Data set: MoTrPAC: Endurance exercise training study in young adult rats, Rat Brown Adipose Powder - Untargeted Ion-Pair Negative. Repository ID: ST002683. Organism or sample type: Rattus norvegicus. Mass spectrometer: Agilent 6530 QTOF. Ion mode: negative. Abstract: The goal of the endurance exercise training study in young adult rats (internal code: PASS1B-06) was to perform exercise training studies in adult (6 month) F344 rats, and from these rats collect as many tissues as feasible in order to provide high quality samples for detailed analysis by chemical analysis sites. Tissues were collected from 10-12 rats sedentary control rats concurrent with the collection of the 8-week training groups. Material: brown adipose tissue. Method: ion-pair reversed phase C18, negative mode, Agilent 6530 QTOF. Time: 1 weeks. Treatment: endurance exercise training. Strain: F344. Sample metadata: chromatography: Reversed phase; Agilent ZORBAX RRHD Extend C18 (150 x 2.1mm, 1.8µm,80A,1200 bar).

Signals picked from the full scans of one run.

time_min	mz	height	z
11.54	372.214	1.5e4	1
11.68	212.979	1.4e4	1
11.78	201.023	1.7e4	1
11.84	402.298	2.4e4	1
11.84	399.323	2.1e4	1
12.14	217.003	1.0e4	1
12.16	836.149	1.2e4	1
12.19	225.927	2.1e4	-
12.46	414.261	1.0e4	1
12.84	982.992	6.4e5	1
12.84	980.017	2.9e5	1
13.17	356.172	2.3e4	1
13.17	293.176	2.0e4	1
13.47	473.218	3.1e4	1
13.47	558.328	1.8e4	1
13.64	448.173	1.1e4	-
13.66	542.333	5.7e4	1
13.66	539.358	3.2e4	1
13.69	277.181	5.5e4	1
13.79	542.334	8.9e5	1
13.79	539.359	5.2e5	1
13.79	146.966	2.7e4	-
13.79	1019.702	1.3e4	-
13.79	401.899	1.1e4	-
13.82	571.854	1.4e4	-
13.89	287.122	1.2e4	-
13.92	367.213	2.0e4	1
13.92	59.015	1.9e4	-
13.97	411.249	1.1e4	-
13.99	996.741	1.0e4	-
14.07	982.958	2.2e4	-
14.07	327.185	1.6e4	-
14.07	656.809	1.3e4	-
14.07	996.707	1.0e4	-
14.17	982.949	2.2e4	-
14.17	996.693	1.1e4	-
14.19	656.800	1.4e4	-
14.20	826.747	1.2e4	-
14.22	501.273	2.8e4	1
14.22	741.773	1.3e4	-
14.24	501.279	2.1e4	1
14.27	911.717	1.1e4	-
14.29	911.728	1.2e4	-
14.32	146.960	2.8e4	-
14.34	486.853	1.6e4	-
14.35	326.179	1.1e5	-
14.39	265.137	8.4e4	1
14.40	529.331	1.4e4	1
14.45	297.142	3.8e5	1
14.45	561.336	4.5e4	1
14.45	382.116	3.8e4	1
14.45	552.064	2.3e4	1
14.45	467.090	2.2e4	1
14.45	637.039	2.2e4	1
14.47	722.012	1.5e4	1
14.47	806.987	1.3e4	-
14.47	979.978	1.0e4	-
14.54	205.153	2.1e4	1
14.54	1044.298	1.1e4	1
14.60	661.256	1.8e4	1
14.60	309.165	1.8e4	1
14.60	821.014	1.1e4	1
14.64	900.231	1.1e4	1
14.65	361.178	4.2e4	1
14.65	566.087	2.6e4	-
14.65	577.362	1.1e4	-
14.67	815.261	1.3e4	1
14.67	808.580	1.0e4	-
14.70	311.162	8.1e5	1
14.70	575.363	9.7e4	1
14.70	396.139	7.7e4	1
14.70	481.114	3.6e4	1
14.70	421.219	2.7e4	-
14.70	645.314	2.6e4	1
14.70	623.329	2.2e4	1
14.70	651.068	2.1e4	1
14.70	736.041	1.5e4	-
14.70	730.286	1.5e4	-
14.70	900.243	1.1e4	-
14.70	199.167	1.0e4	-
14.77	619.287	2.1e5	1
14.77	326.187	1.4e5	-
14.77	704.256	4.3e4	1
14.80	680.267	1.2e4	-
14.82	653.302	1.4e4	-
14.82	544.279	1.0e4	1
14.82	396.147	1.0e4	-
14.85	386.237	1.8e4	1
14.85	520.269	1.2e4	1
14.87	325.185	6.6e5	-
14.87	326.193	2.2e5	-
14.87	589.389	6.8e4	1
14.87	410.162	5.6e4	1
14.87	327.191	4.8e4	1
14.87	293.179	4.7e4	1
14.87	665.095	1.6e4	1
14.87	651.376	1.1e4	1
14.87	976.306	1.1e4	1
14.89	581.321	6.4e4	1
14.89	507.273	3.2e4	1
14.89	578.347	2.8e4	1
14.89	495.140	2.7e4	1
14.89	476.279	1.6e4	-
14.89	750.073	1.1e4	1
14.89	666.298	1.0e4	-
14.90	580.117	2.0e4	-
14.90	844.517	1.0e4	1
14.92	582.280	1.4e4	1
14.95	524.278	7.9e4	1
14.95	609.256	1.4e4	1
14.97	629.321	4.2e4	1
14.97	548.319	3.0e4	1
14.97	626.346	1.9e4	1
14.97	279.233	1.5e4	1
14.97	868.518	1.5e4	1
14.99	605.321	2.3e5	1
14.99	500.279	1.3e5	1
14.99	602.347	1.2e5	1
14.99	690.299	2.7e4	1
14.99	585.256	2.2e4	1
14.99	775.276	1.3e4	1
14.99	1043.611	1.1e4	1
14.99	1148.651	1.0e4	1
15.00	656.267	1.5e4	1
15.00	860.253	1.3e4	1
15.02	571.289	1.2e5	1
15.02	718.418	3.9e4	1
15.02	1052.337	1.5e4	1
15.02	948.371	1.1e4	1
15.02	1124.654	1.0e4	1
15.04	476.279	6.9e4	1
15.04	561.257	1.1e4	1
15.04	663.325	1.0e4	1
15.05	581.322	3.2e5	1
15.05	578.347	1.7e5	1
15.05	666.299	3.8e4	1
15.05	1100.654	2.3e4	1
15.05	836.254	2.2e4	1
15.05	751.277	1.7e4	1
15.05	921.232	1.3e4	1
15.05	1185.630	1.0e4	1
15.07	362.237	2.7e4	1
15.09	339.200	1.7e5	1
15.09	1028.338	4.1e4	1
15.09	337.206	1.6e4	1
15.09	603.405	1.5e4	1
15.10	698.287	1.3e5	1
15.10	695.313	1.0e5	1
15.10	597.305	7.5e4	1
15.10	483.274	2.0e4	1
15.10	424.178	1.5e4	1
15.10	682.283	1.4e4	1
15.10	1050.320	1.1e4	1
15.12	526.294	2.0e4	1
15.12	307.195	1.1e4	1
15.14	595.385	2.2e4	1
15.14	631.337	1.2e4	1
15.14	452.278	1.1e4	-
15.15	557.321	1.2e5	1
15.15	554.347	5.1e4	1
15.15	642.299	1.9e4	1
15.15	727.276	1.4e4	1
15.15	812.253	1.3e4	1
15.17	522.284	1.9e4	1
15.19	388.253	2.6e4	1
15.19	381.232	1.1e4	-
15.20	509.289	3.0e4	1
15.24	524.319	5.9e4	1
15.24	255.233	2.8e4	1
15.24	546.302	2.4e4	1
15.24	527.337	1.9e4	1
15.24	301.218	1.8e4	1
15.24	607.336	1.5e4	1
15.24	716.257	1.1e4	1
15.25	583.337	3.7e4	1
15.25	478.294	2.7e4	1
15.25	580.362	1.5e4	1
15.25	687.384	1.0e4	1
15.27	544.328	2.8e4	1
15.29	537.256	1.6e4	1
15.30	452.278	1.0e5	1
15.30	277.217	5.9e4	1
15.30	947.610	2.4e4	1
15.30	772.550	1.4e4	1
15.32	557.322	7.5e5	1
15.32	554.347	5.9e5	1
15.32	1052.653	1.3e5	1
15.32	146.966	5.8e4	-
15.32	1137.630	4.1e4	1
15.32	639.324	2.7e4	1
15.32	1049.678	2.7e4	1
15.32	636.349	2.3e4	1
15.32	480.306	1.4e4	-
15.34	227.202	1.1e5	1
15.34	642.299	6.2e4	1
15.34	722.533	2.5e4	1
15.34	727.276	2.4e4	1
15.35	812.253	2.8e4	1
15.35	1004.337	1.4e4	1
15.35	281.249	1.3e4	1
15.35	409.236	1.1e4	1
15.35	1045.667	1.0e4	1
15.37	550.335	2.8e4	1
15.37	897.231	1.7e4	1
15.37	619.319	1.4e4	1
15.37	572.318	1.1e4	1
15.37	982.209	1.0e4	1
15.39	599.321	3.9e4	1
15.40	973.627	1.2e4	1
15.42	478.295	1.9e5	1
15.42	563.272	3.5e4	1
15.42	648.249	1.6e4	1
15.42	733.227	1.2e4	1
15.44	583.337	1.8e5	1
15.44	580.362	8.9e4	1
15.44	668.314	2.4e4	1
15.44	1030.354	1.6e4	1
15.44	528.310	1.5e4	-
15.45	838.269	1.6e4	1
15.45	753.292	1.1e4	1
15.45	923.247	1.1e4	1
15.47	253.218	1.0e5	1
15.50	327.233	1.5e5	1
15.50	412.211	1.2e4	1
15.50	409.237	1.1e4	-
15.54	599.321	8.2e5	1
15.54	684.298	1.2e5	1
15.54	769.276	5.2e4	1
15.54	854.253	3.2e4	1
15.54	681.323	2.3e4	1
15.54	939.230	2.1e4	1
15.54	1109.185	1.2e4	1
15.55	1024.208	1.4e4	1
15.57	436.283	7.0e4	1
15.57	521.261	1.2e4	1
15.59	541.326	1.8e4	1
15.60	303.234	6.0e5	1
15.60	388.211	5.7e4	1
15.60	385.236	3.4e4	1
15.60	629.455	1.8e4	1
15.60	607.473	1.6e4	1
15.62	473.283	7.2e4	1
15.64	524.300	4.7e4	1
15.64	390.269	2.4e4	1
15.64	609.277	1.1e4	1
15.65	571.337	3.1e4	1
15.65	568.364	1.5e4	1
15.65	511.304	1.0e4	1
15.67	462.299	3.8e4	1
15.69	279.233	1.6e6	1
15.69	982.992	5.8e5	1
15.69	980.016	2.1e5	1
15.69	364.211	8.6e4	1
15.69	559.473	8.1e4	1
15.69	361.236	6.6e4	1
15.69	581.455	6.1e4	1
15.69	595.319	1.4e4	1
15.69	446.214	1.1e4	1
15.69	241.217	1.0e4	1
15.72	486.876	1.3e4	-
15.72	656.831	1.3e4	-
15.72	911.764	1.1e4	-
15.77	329.249	1.4e5	1
15.77	480.309	2.6e4	1
15.77	414.226	1.1e4	1
15.80	585.352	1.7e5	1
15.80	582.378	7.0e4	1
15.80	670.329	3.0e4	1
15.80	840.284	2.3e4	1
15.80	755.307	2.2e4	1
15.80	925.262	1.5e4	1
15.80	1010.239	1.1e4	1
15.82	267.233	1.3e4	1
15.85	952.401	1.3e4	1
15.88	571.854	1.5e4	1
15.88	741.809	1.4e4	-
15.90	826.786	1.3e4	-
15.90	401.899	1.1e4	-
15.90	996.741	1.0e4	-
15.93	305.249	6.6e4	1
15.93	552.351	3.0e4	1
15.93	1032.368	1.6e4	1
15.93	574.333	1.4e4	1
15.95	735.242	1.8e4	1
15.95	820.220	1.4e4	1
15.97	480.310	2.9e5	1
15.97	565.287	4.6e4	1
15.97	650.265	2.2e4	1
15.97	283.264	1.4e4	1
15.98	1003.672	4.1e4	1
15.98	562.314	1.3e4	1
15.98	1088.650	1.2e4	1
16.02	585.353	9.6e5	1
16.02	582.379	8.1e5	1
16.02	1108.716	1.4e5	1
16.02	1105.741	3.6e4	1
16.02	664.381	3.5e4	1
16.02	667.355	3.5e4	1
16.02	508.341	1.3e4	1
16.03	670.330	7.3e4	1
16.03	1193.692	3.5e4	1
16.07	778.597	1.4e5	1
16.07	755.307	3.1e4	1
16.07	860.600	1.4e4	1
16.08	255.233	2.1e6	1
16.08	511.473	1.6e5	1
16.08	340.211	8.3e4	1
16.08	337.236	7.9e4	1
16.08	533.455	6.1e4	1
16.08	840.285	4.0e4	1
16.08	422.214	1.3e4	1
16.10	925.262	2.7e4	1
16.10	1010.240	2.1e4	1
16.10	1095.217	1.7e4	1
16.12	1180.195	1.1e4	1
16.20	331.265	1.7e5	1
16.20	804.613	1.9e4	1
16.20	635.502	1.3e4	1
16.22	281.249	2.0e6	1
16.22	563.505	1.4e5	1
16.22	366.227	1.0e5	1
16.22	363.252	7.8e4	1
16.22	585.486	6.7e4	1
16.22	448.229	1.3e4	1
16.28	599.368	1.3e4	1
16.30	464.315	4.9e4	1
16.30	549.292	1.1e4	1
16.35	269.249	2.1e4	1
16.35	571.854	1.6e4	-
16.37	741.809	1.6e4	-
16.37	911.764	1.4e4	-
16.40	826.787	1.3e4	1
16.42	445.368	1.4e4	1
16.42	1081.719	1.1e4	-
16.45	307.264	5.3e4	1
16.47	470.261	2.7e4	1
16.48	996.742	1.3e4	1
16.53	269.249	3.0e4	1
16.57	978.594	5.2e4	1
16.57	915.598	2.7e4	1
16.67	295.264	1.0e4	1
16.75	417.322	1.1e4	1
16.83	614.355	5.7e4	1
16.83	551.359	3.9e4	1
16.83	636.337	1.2e4	1
16.85	283.264	2.0e4	1
16.93	640.371	1.1e4	1
17.07	283.265	1.5e6	1
17.07	567.536	9.7e4	1
17.07	368.242	7.8e4	1
17.07	365.268	7.3e4	1
17.07	589.518	5.1e4	1
17.07	951.896	2.7e4	1
17.07	450.245	1.2e4	1
17.07	985.831	1.1e4	1
17.17	309.280	1.9e5	1
17.17	391.284	1.3e4	1
17.17	394.258	1.1e4	1
17.27	923.505	1.2e4	1
17.41	297.280	1.1e4	1
